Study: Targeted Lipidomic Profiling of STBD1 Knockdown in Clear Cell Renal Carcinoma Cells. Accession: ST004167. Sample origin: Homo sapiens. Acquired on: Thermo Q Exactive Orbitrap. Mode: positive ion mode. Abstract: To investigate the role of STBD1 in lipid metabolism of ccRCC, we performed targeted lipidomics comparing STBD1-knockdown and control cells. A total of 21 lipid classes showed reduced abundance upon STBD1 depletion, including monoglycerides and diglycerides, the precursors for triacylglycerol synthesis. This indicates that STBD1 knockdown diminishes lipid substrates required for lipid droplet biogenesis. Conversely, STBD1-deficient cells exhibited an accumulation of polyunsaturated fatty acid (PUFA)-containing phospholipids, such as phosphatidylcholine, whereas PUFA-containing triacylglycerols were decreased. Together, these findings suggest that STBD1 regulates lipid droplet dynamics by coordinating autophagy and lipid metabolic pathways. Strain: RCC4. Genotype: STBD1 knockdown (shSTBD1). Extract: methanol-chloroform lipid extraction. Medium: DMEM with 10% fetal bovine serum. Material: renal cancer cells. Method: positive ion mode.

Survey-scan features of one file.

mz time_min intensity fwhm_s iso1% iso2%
873.6950 15.67 2.6e5 7 65 -
1463.9951 15.67 8.4e4 10 89 -
915.6851 15.67 6.9e4 8 58 -
889.6690 15.67 4.0e4 13 70 -
865.6686 15.67 3.7e4 14 - -
894.7552 15.70 4.7e5 8 70 -
899.7107 15.70 4.2e5 8 57 -
780.7080 15.70 2.2e5 8 51 -
785.6636 15.70 1.8e5 8 46 -
519.5309 15.70 1.2e5 8 69 -
1442.0117 15.70 8.7e4 8 97 41
754.6926 15.70 7.0e4 7 - -
941.7006 15.70 6.0e4 10 57 -
759.6483 15.70 5.6e4 8 - -
1038.0550 15.70 5.3e4 8 85 -
1485.9715 15.70 4.6e4 18 - -
587.5046 15.70 4.1e4 10 - -
295.9566 15.70 3.1e4 156 - -
1303.3668 15.73 5.2e5 5 119 -
1307.3648 15.73 3.8e5 5 - -
920.7706 15.73 3.8e5 10 83 -
1318.3825 15.73 3.2e5 5 - -
925.7260 15.73 2.8e5 10 81 -
1321.3795 15.73 2.0e5 5 - -
811.6792 15.73 1.2e5 11 67 -
802.8572 15.73 1.0e5 11 - -
1057.8852 15.73 3.9e4 8 - -
951.7413 15.76 2.3e5 9 66 -
806.7236 15.76 2.0e5 11 49 -
967.7160 15.76 5.6e4 6 - -
1044.8783 15.76 4.8e4 11 - -
887.7108 15.76 3.9e4 16 - -
722.5286 15.76 3.1e4 29 - -
946.7865 15.78 4.0e5 9 70 -
977.7576 15.78 2.0e5 8 58 -
1473.9731 15.78 1.8e5 10 96 -
1495.9582 15.78 1.5e5 10 78 -
1447.9598 15.78 6.8e4 9 74 -
882.7560 15.78 6.5e4 18 70 -
501.0148 15.78 5.9e4 16 - -
1001.0227 15.78 5.9e4 18 69 -
1378.9845 15.78 5.8e4 8 - -
1399.9649 15.78 5.0e4 13 73 -
1447.0387 15.81 8.1e5 8 79 38
1430.0122 15.81 7.4e5 8 84 40
1451.9939 15.81 5.3e5 8 87 -
972.8021 15.81 3.5e5 10 77 -
1421.0226 15.81 2.1e5 10 85 -
1403.9981 15.81 1.9e5 10 85 -
1425.9769 15.81 1.7e5 10 75 -
832.7393 15.81 1.7e5 11 66 -
801.8535 15.81 1.7e5 9 - -
837.6947 15.81 8.7e4 10 58 -
683.6816 15.81 6.0e4 6 - -
625.5197 15.81 5.7e4 21 - -
1395.0086 15.81 5.6e4 8 95 -
1553.9154 15.81 3.9e4 13 - -
555.5908 15.81 3.4e4 52 - -
961.8029 15.81 3.4e4 18 - -
1456.0279 15.83 9.5e5 8 83 46
827.8693 15.83 7.8e5 6 65 -
1478.0091 15.83 6.8e5 8 87 43
844.7394 15.83 3.8e5 19 63 -
578.5230 15.83 3.0e5 13 - -
1499.9897 15.83 2.1e5 10 94 57
1521.9746 15.83 1.5e5 10 83 -
912.8028 15.83 9.2e4 6 56 -
891.6847 15.83 7.7e4 16 61 -
1509.9711 15.83 6.0e4 23 70 -
576.4181 15.83 5.3e4 48 - -
428.3849 15.83 4.7e4 49 - -
1580.9365 15.83 4.4e4 10 - -
459.2492 15.83 4.2e4 52 - -
536.5771 15.83 3.7e4 27 - -
1486.9785 15.83 3.6e4 14 - -
1508.9644 15.83 3.3e4 18 - -
875.7102 15.86 4.4e5 13 70 -
858.7553 15.86 1.9e5 10 61 -
863.7102 15.86 7.9e4 13 66 -
954.8473 15.86 6.9e4 8 57 -
926.8166 15.86 4.7e4 11 - -
503.3199 15.86 3.5e4 34 - -
908.7707 15.89 2.1e5 6 67 -
338.0926 15.89 1.3e5 166 - -
757.6680 15.89 1.2e5 6 44 -
1499.0705 15.89 1.1e5 8 65 -
425.1977 15.89 1.1e5 131 - -
913.7258 15.89 8.8e4 6 - -
752.7137 15.89 6.3e4 8 - -
1505.0286 15.89 5.2e4 10 - -
228.2320 15.89 5.1e4 50 - -
293.2109 15.89 4.9e4 103 - -
313.2374 15.89 4.8e4 302 - -
385.2945 15.89 3.6e4 13 - -
960.8013 15.89 3.4e4 11 - -
720.5540 15.89 3.2e4 26 - -
1070.8940 15.91 7.9e5 7 66 -
836.7706 15.91 4.7e5 7 63 -
549.4881 15.91 4.0e5 8 33 -
495.4409 15.91 3.7e5 7 - -
878.8176 15.91 3.6e5 7 58 -
1048.9122 15.91 3.6e5 7 70 -
815.6534 15.91 3.3e5 7 - -
523.4728 15.91 3.1e5 7 43 -
810.7538 15.91 2.9e5 8 - -
589.5194 15.91 2.8e5 10 35 -
1030.9009 15.91 2.8e5 5 - -
864.8010 15.91 2.7e5 5 - -
521.4566 15.91 2.6e5 5 46 -
627.5349 15.91 2.2e5 8 37 -
934.7853 15.91 1.6e5 8 67 -
850.7863 15.91 1.6e5 7 73 -
824.7692 15.91 1.6e5 8 - -
473.2649 15.91 1.1e5 29 - -
1483.0458 15.91 9.3e4 10 57 -
571.4616 15.91 4.9e4 44 - -
803.7829 15.91 4.8e4 39 - -
252.2037 15.91 4.7e4 87 - -
562.4026 15.91 3.9e4 24 - -
568.5670 15.91 3.8e4 45 - -
258.2790 15.91 3.3e4 40 - -
901.7257 15.94 7.0e5 13 69 -
1096.9096 15.94 4.0e5 7 79 -
904.8327 15.94 2.4e5 8 58 -
841.6692 15.94 2.3e5 8 60 19
862.7869 15.94 2.2e5 8 59 -
789.8531 15.94 2.2e5 5 48 -
1074.9284 15.94 2.1e5 7 74 -
998.8165 15.94 1.6e5 19 71 -
1461.0540 15.94 1.4e5 18 74 33
1444.0270 15.94 1.4e5 8 99 -
1024.8336 15.94 1.2e5 8 84 -
1467.0126 15.94 9.8e4 8 - -
891.8203 15.94 8.7e4 8 - -
1003.7726 15.94 7.8e4 19 88 -
1487.9883 15.94 5.5e4 16 - -
314.2770 15.94 5.0e4 31 - -
213.1119 15.94 4.7e4 31 - -
488.3951 15.94 4.2e4 50 - -
239.1639 15.94 4.0e4 23 - -
443.4210 15.94 3.8e4 40 - -
1378.3866 15.97 4.3e5 5 107 89
1377.3865 15.97 2.6e5 6 - -
1392.4022 15.97 2.3e5 6 110 107
917.6999 15.97 1.1e5 18 - -
394.3528 15.97 6.9e4 26 - -
281.2473 15.97 6.3e4 26 - -
1466.0095 15.97 6.1e4 10 - -
241.2160 15.97 5.5e4 75 - -
362.9262 15.97 5.0e4 8 - -
239.2003 15.97 3.9e4 42 - -
617.5503 15.97 3.7e4 8 - -
867.6847 16.00 1.8e5 8 - -
930.8480 16.00 1.4e5 13 63 -
916.8312 16.02 1.0e5 15 89 -
910.7862 16.05 4.7e5 8 61 -
884.7709 16.05 2.9e5 6 50 -
915.7417 16.05 1.8e5 10 61 -
956.8646 16.05 1.7e5 8 81 -
893.7006 16.05 1.4e5 13 - -
942.8477 16.05 1.3e5 8 67 -
889.7271 16.05 1.2e5 10 49 -
502.3166 16.05 1.1e5 34 - -
928.8306 16.05 9.4e4 10 - -
286.2376 16.05 7.9e4 72 - -
942.7602 16.05 6.5e4 10 - -
512.5041 16.05 3.8e4 18 - -
1475.0692 16.08 6.6e5 10 92 46
1458.0431 16.08 5.6e5 8 83 53
1423.0384 16.08 4.7e5 8 86 35
1406.0117 16.08 4.2e5 10 76 36
1449.0537 16.08 4.0e5 8 82 34
1432.0275 16.08 3.7e5 10 75 37
1480.0248 16.08 3.6e5 10 90 48
875.9461 16.08 3.6e5 5 - -
936.8017 16.08 3.0e5 10 70 -
964.8327 16.08 2.9e5 8 61 -
1427.9946 16.08 2.8e5 10 79 -
1026.8487 16.08 2.2e5 10 74 -
1454.0091 16.08 2.2e5 11 90 -
1072.9095 16.08 1.8e5 10 - -
943.7156 16.08 1.6e5 7 - -
1006.8790 16.08 1.6e5 8 77 -
1051.9263 16.08 1.1e5 8 - -
991.8530 16.08 9.8e4 6 - -
915.8212 16.08 9.3e4 11 - -
1018.8788 16.08 8.3e4 8 - -
1475.9882 16.08 8.2e4 15 - -
1471.9598 16.08 7.8e4 10 78 -
488.3011 16.08 6.9e4 42 - -
1379.9980 16.08 6.6e4 6 - -
272.9696 16.08 5.7e4 77 - -
465.4530 16.08 4.7e4 13 - -
694.5384 16.08 4.5e4 29 - -
285.2423 16.08 4.2e4 57 - -
359.3707 16.08 4.2e4 31 - -
246.2426 16.08 3.7e4 40 - -
813.6945 16.10 9.1e5 8 53 17
953.7575 16.10 8.6e5 8 59 -
782.7236 16.10 8.4e5 6 53 17
